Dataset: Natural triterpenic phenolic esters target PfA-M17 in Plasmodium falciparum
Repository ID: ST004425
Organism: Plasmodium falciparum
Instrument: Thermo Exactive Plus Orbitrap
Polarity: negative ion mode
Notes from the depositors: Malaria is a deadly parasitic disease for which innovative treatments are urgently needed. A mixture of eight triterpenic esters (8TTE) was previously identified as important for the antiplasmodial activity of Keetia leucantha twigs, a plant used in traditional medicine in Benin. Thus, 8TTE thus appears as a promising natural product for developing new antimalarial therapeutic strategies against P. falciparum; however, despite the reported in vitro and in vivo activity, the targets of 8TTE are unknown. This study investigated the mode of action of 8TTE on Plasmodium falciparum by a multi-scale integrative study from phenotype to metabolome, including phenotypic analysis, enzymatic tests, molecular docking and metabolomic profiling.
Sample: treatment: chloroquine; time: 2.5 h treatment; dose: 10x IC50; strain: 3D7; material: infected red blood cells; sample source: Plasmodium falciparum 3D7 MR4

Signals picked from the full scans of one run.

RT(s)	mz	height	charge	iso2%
820	377.012	1.0e6	1	-
820	308.978	8.6e5	-	-
820	916.974	5.3e5	1	-
821	690.915	2.0e6	1	5
821	138.970	1.8e6	-	-
821	290.967	1.1e6	1	-
821	544.962	7.0e5	1	-
821	866.878	5.0e5	-	-
822	191.024	9.3e5	-	-
822	784.862	5.5e5	-	-
822	536.912	3.5e6	1	4
822	200.952	1.3e6	-	-
822	712.876	7.3e5	-	-
822	484.941	5.6e5	-	-
822	466.930	5.3e5	-	-
822	350.874	4.4e5	-	-
822	191.000	4.4e5	-	-
823	264.951	6.2e5	-	-
823	205.035	1.2e6	-	-
824	827.373	1.3e6	1	-
824	739.392	9.9e5	1	-
824	161.081	7.6e5	-	-
824	651.410	7.5e5	-	-
824	614.865	3.7e6	1	-
824	202.035	3.1e6	1	-
824	127.584	2.2e6	-	-
824	186.935	1.4e6	-	-
824	791.330	9.5e5	2	-
824	703.349	8.2e5	-	-
824	855.404	6.7e5	1	-
824	713.838	4.3e5	-	-
825	192.023	4.4e6	-	-
825	374.878	2.6e6	-	-
825	966.792	1.5e6	-	-
825	915.355	1.1e6	-	-
825	550.841	1.0e6	-	-
825	538.862	9.2e5	1	-
825	726.805	8.0e5	-	-
825	450.881	6.5e5	-	-
825	714.826	5.9e5	-	-
825	879.312	5.4e5	2	-
825	615.367	4.5e5	2	-
826	200.952	1.7e6	-	-
826	626.844	8.0e5	-	-
826	943.386	7.7e5	-	-
826	224.023	6.5e5	-	-
826	350.910	2.0e6	-	-
826	174.933	7.8e5	-	-
826	526.867	7.7e5	-	-
826	174.627	7.7e5	-	-
826	189.076	6.9e5	-	-
826	174.966	5.7e5	-	-
826	174.927	5.4e5	-	-
826	465.357	4.9e5	-	-
826	357.909	4.7e5	-	-
826	214.968	4.4e5	-	-
827	174.939	1.3e6	-	-
827	174.970	6.4e5	-	-
827	182.996	4.8e5	-	-
827	358.905	1.7e6	-	-
827	131.071	1.5e6	1	-
827	201.412	7.9e5	-	-
828	268.131	1.3e6	1	42
828	898.420	1.1e6	1	-
828	174.893	8.7e5	-	-
828	810.439	8.6e5	1	-
828	986.401	8.0e5	1	-
828	534.869	7.6e5	-	-
828	136.076	4.5e5	-	-
828	275.017	4.7e6	1	2
828	918.030	1.9e6	1	11
828	248.023	1.3e6	1	6
828	350.911	1.2e6	-	-
828	450.980	1.1e6	-	-
828	209.058	7.4e5	-	-
829	742.067	3.5e6	1	7
829	133.014	6.0e5	-	-
830	161.081	7.3e5	-	-
830	553.339	4.5e5	-	-
830	174.627	4.6e5	-	-
831	259.056	6.2e5	-	-
831	204.998	4.8e5	-	-
831	320.977	1.3e6	1	-
831	136.076	8.7e5	-	-
831	496.941	7.2e5	-	-
831	579.795	5.1e5	-	-
832	663.085	5.0e5	1	-
832	403.831	1.4e6	-	-
832	166.975	1.3e6	-	-
833	228.196	1.9e6	-	-
833	289.067	1.4e6	1	-
833	344.954	6.6e5	-	-
833	754.921	4.4e5	1	-
834	168.990	2.2e6	1	-
834	348.973	8.1e5	1	-
834	111.008	2.3e6	1	-
834	578.958	2.2e6	1	4
834	159.066	1.6e6	1	-
834	154.998	1.4e6	1	-
834	343.006	9.8e5	1	-
835	442.016	2.8e6	1	-
835	617.980	8.5e5	1	-
835	299.233	5.9e5	1	-
836	174.960	1.4e6	-	-
836	136.076	9.8e5	1	-
836	266.957	9.0e5	-	-
836	173.011	5.5e5	-	-
837	474.033	3.5e6	1	3
837	218.139	3.3e6	-	-
837	270.976	1.8e6	1	5
837	228.051	1.0e6	1	-
837	140.967	9.5e5	-	-
837	649.996	6.5e5	-	-
837	115.040	6.0e5	-	-
837	440.131	4.4e5	-	-
838	344.029	3.1e6	1	5
838	396.036	2.7e6	1	5
839	338.988	2.6e6	-	-
839	196.923	2.1e6	-	-
839	140.967	1.3e6	-	-
839	370.891	7.8e5	-	-
839	624.851	1.3e6	-	-
839	514.952	8.7e5	-	-
839	196.931	5.1e5	-	-
840	129.019	7.8e5	-	-
840	176.935	1.7e6	-	-
841	352.899	8.9e5	-	-
841	203.056	6.8e5	1	-
841	414.043	4.9e5	-	-
842	176.925	7.4e5	-	-
843	342.938	3.2e6	1	2
843	334.957	1.7e6	1	-
843	347.170	1.6e6	1	-
843	141.055	1.3e6	1	-
843	340.991	9.9e5	1	-
843	518.902	6.0e5	-	-
843	341.064	5.1e5	1	-
843	174.085	3.9e6	1	-
843	218.139	3.5e6	-	-
843	174.953	1.7e6	-	-
843	359.001	4.5e5	-	-
844	208.061	6.1e5	1	-
844	154.965	5.8e5	-	-
845	302.233	3.7e6	1	-
845	131.071	2.7e6	1	-
845	200.986	4.3e5	-	-
846	175.096	1.5e6	-	-
846	273.072	2.0e6	1	-
847	127.076	1.2e6	-	-
847	218.139	3.6e6	-	-
847	196.938	1.2e6	-	-
848	158.118	2.0e6	1	-
848	372.902	1.0e6	-	-
848	246.170	9.4e5	-	-
848	230.176	8.2e5	1	-
848	548.866	7.6e5	-	-
848	189.076	4.9e5	-	-
848	341.244	5.5e5	-	-
848	235.118	4.5e5	-	-
850	260.150	1.4e6	1	-
850	304.078	1.0e6	1	-
850	480.042	4.8e5	-	-
850	219.142	4.7e5	-	-
851	391.309	1.8e6	-	-
851	317.098	7.4e5	1	-
851	268.191	6.3e5	1	-
851	393.306	5.5e5	1	-
851	161.081	2.7e6	1	-
851	200.129	6.0e5	1	-
852	427.018	4.7e5	-	-
852	303.083	4.0e6	1	2
852	452.952	1.5e6	1	-
852	777.948	1.1e6	1	8
853	156.074	4.3e6	1	12
853	443.385	6.0e5	-	-
853	853.049	5.6e5	1	-
855	289.067	9.8e5	1	-
855	401.015	9.4e5	1	-
855	355.332	6.9e5	-	-
856	388.233	4.3e5	-	-
856	274.056	4.8e5	-	-
857	196.976	7.9e5	-	-
858	272.223	7.5e5	1	-
859	182.988	2.3e6	-	-
859	378.097	8.0e5	1	-
860	304.176	2.1e6	1	-
860	112.937	9.5e5	-	-
861	248.023	1.3e6	1	-
862	303.083	2.3e6	1	-
862	598.050	8.2e5	1	-
862	286.238	3.8e6	1	-
862	377.135	6.0e5	1	-
863	355.259	2.8e6	1	-
863	175.097	2.7e6	-	-
863	215.176	5.7e5	1	-
863	174.960	5.1e5	-	-
864	182.988	3.9e6	-	-
864	481.008	5.9e5	1	-
865	112.985	6.2e5	-	-
865	383.291	4.4e5	1	-
866	158.082	9.0e5	1	-
866	243.009	6.5e5	-	-
866	410.026	6.0e5	1	-
866	174.953	5.3e5	-	-
866	211.097	4.7e5	-	-
866	163.040	4.5e5	-	-
867	212.129	5.8e5	1	-
869	329.280	9.3e5	1	-
869	228.196	1.6e6	-	-
870	169.048	7.1e5	-	-
870	170.118	8.5e5	-	-
871	141.017	1.8e6	-	-
871	316.060	5.0e5	-	-
871	305.081	5.0e5	-	-
872	317.062	5.3e5	1	-
874	172.098	3.3e6	1	-
874	226.996	2.5e6	1	-
874	129.055	1.9e6	1	-
874	174.953	5.0e5	-	-
874	233.030	4.5e5	-	-
875	341.038	1.3e6	1	-
875	300.181	5.7e5	-	-
875	268.132	2.7e6	1	33
875	256.228	5.8e5	1	-
876	401.338	9.9e5	1	-
876	292.176	8.1e5	-	-
877	217.071	3.9e6	1	1
878	280.131	7.9e5	-	-
878	157.106	4.8e5	-	-
878	144.103	4.5e5	-	-
879	284.223	1.8e6	1	-
879	462.066	7.3e5	1	-
880	228.160	1.7e6	-	-
880	224.056	7.7e5	1	-
881	187.061	5.4e5	1	-
881	208.134	1.9e6	1	-
881	244.155	1.4e6	1	-
882	159.102	4.2e6	-	-
882	481.008	8.3e5	1	-
883	191.092	3.3e6	-	-
883	345.239	1.5e6	1	-
883	443.183	5.2e5	2	-
884	157.087	4.8e6	-	-
884	331.260	5.0e5	1	-
884	718.304	5.9e5	1	-
885	173.081	2.5e6	-	-
885	143.071	1.8e6	1	-
886	230.139	6.4e5	1	-
886	202.108	4.5e5	-	-
886	200.986	4.4e5	-	-
887	302.051	1.3e6	1	-
887	496.026	8.6e5	1	-
887	404.265	7.0e5	1	-
889	327.198	4.7e5	1	-
889	158.090	3.4e6	1	-
889	139.076	1.2e6	1	-
889	392.265	1.2e6	1	-
889	203.109	9.5e5	1	34
889	241.105	7.9e5	1	-
889	343.098	7.7e5	1	-
889	333.191	7.0e5	1	-
889	317.196	5.9e5	1	-
889	445.328	5.0e5	1	-
890	165.019	1.9e6	-	-
890	388.270	1.4e6	1	-
890	286.238	2.9e6	1	-
890	187.097	2.0e6	1	-
891	315.181	7.0e5	1	-
892	171.066	9.0e5	1	-
892	282.207	3.4e6	1	2
893	214.181	2.7e6	-	-
894	156.946	2.8e6	-	-
894	384.239	8.1e5	1	-
895	173.081	2.5e6	-	-
897	173.081	4.5e6	-	-
897	191.092	2.6e6	-	-
897	316.212	1.6e6	1	-
897	198.113	6.3e5	-	-
897	345.275	2.5e6	1	2
897	264.137	2.1e6	1	34
897	450.082	6.1e5	1	-
897	224.129	4.4e5	1	-
897	285.254	4.3e5	1	-
898	143.107	4.8e5	-	-
898	238.072	4.8e5	-	-
899	146.090	3.0e6	1	-
899	289.184	2.4e6	1	13
899	374.254	1.4e6	1	-
899	242.212	1.1e6	1	-
899	378.249	5.9e5	1	-
899	157.106	5.2e5	-	-
900	286.165	7.6e5	-	-
900	143.071	1.9e6	1	21
900	226.144	1.8e6	1	-
900	247.118	5.9e5	1	-
900	319.175	4.5e5	1	-
901	174.085	4.4e6	1	-
901	402.249	1.8e6	1	-
902	347.170	1.6e6	1	-
902	406.244	9.9e5	1	-
903	225.113	1.5e6	1	-
904	610.112	4.2e6	1	7
905	304.552	2.6e6	2	-
906	191.019	1.9e6	-	-
906	175.097	1.7e6	-	-
906	243.171	5.2e5	1	-
906	188.092	2.3e6	1	-
906	217.071	1.7e6	-	-
906	359.124	8.6e5	1	-
907	258.207	9.8e5	1	-
908	172.098	9.9e5	1	-
909	217.071	3.1e6	1	-
909	214.181	2.4e6	-	-
909	170.082	1.6e6	-	-
910	156.946	3.0e6	-	-
910	657.940	2.1e6	1	3
910	189.076	9.1e5	1	-
911	402.010	2.9e6	1	2
911	503.958	9.4e5	1	-
911	300.181	5.9e5	-	-
911	129.055	5.1e5	-	-
911	187.097	3.8e6	-	-
911	465.981	3.6e6	1	2
911	328.249	2.8e6	1	-
911	579.026	2.3e6	1	5
911	240.484	1.3e6	-	-
911	202.108	1.1e6	1	-
911	354.983	9.3e5	-	-
911	354.922	4.4e5	-	-
912	159.066	3.3e6	1	-
912	156.946	3.0e6	-	-
912	396.993	1.1e6	1	-
912	322.003	9.7e5	-	-
912	645.013	8.1e5	1	-
912	256.228	7.8e5	1	-
913	171.066	1.6e6	1	-
913	169.087	5.7e5	1	-
913	142.087	4.9e5	-	-
914	191.092	2.4e6	-	-
914	142.123	9.2e5	-	-
914	354.974	8.1e5	-	-
914	287.197	5.8e5	1	-
914	191.019	2.5e6	-	-
914	286.933	1.8e6	-	-
914	747.935	1.0e6	1	-
914	302.233	8.6e5	1	-
915	203.092	7.7e5	-	-
915	264.934	5.2e5	-	-
915	264.978	4.7e5	-	-
915	265.071	8.7e5	-	-
915	264.338	5.3e5	-	-
915	289.951	4.4e5	-	-
916	155.071	2.1e6	-	-
916	184.985	2.0e6	1	-
916	290.948	1.8e6	-	-
916	732.119	1.0e6	1	-
916	142.123	8.0e5	-	-
916	241.317	1.8e6	-	-
916	552.892	1.1e6	1	-
916	982.082	7.5e5	1	9
917	157.086	3.8e6	-	-
917	796.869	3.1e6	1	6
917	706.874	2.1e6	1	5
917	343.259	6.5e5	1	-
917	176.935	4.5e5	-	-
918	284.222	2.2e6	1	-
918	172.097	1.2e6	1	-
918	258.098	5.1e5	1	-
918	300.217	6.3e5	1	-
918	200.129	4.8e5	1	-
919	159.066	1.5e6	-	-
919	388.944	8.1e5	1	-
919	264.338	4.7e5	-	-
919	274.165	3.3e6	1	-
919	191.019	2.5e6	-	-
919	787.941	1.7e6	1	5
919	162.982	8.8e5	-	-
919	250.121	7.0e5	-	-
920	185.081	3.8e6	1	-
920	156.102	3.6e6	-	-
920	547.732	1.7e6	2	-
920	264.960	1.7e6	-	-
920	748.918	3.8e6	1	5
921	442.016	3.2e6	1	3
921	260.488	5.9e5	-	-
922	697.946	6.2e5	1	-
922	244.155	4.0e6	1	-
922	658.924	2.6e6	1	4
922	240.976	2.2e6	-	-
922	279.147	5.9e5	-	-
922	418.954	4.7e5	-	-
923	303.192	2.3e6	1	-
923	246.941	2.0e6	-	-
923	141.017	9.9e5	-	-
923	266.115	9.0e5	1	35
923	504.942	7.7e5	-	-
923	182.118	4.8e5	-	-
923	400.944	2.3e6	1	3
923	214.181	1.8e6	-	-
923	290.160	1.0e6	1	-
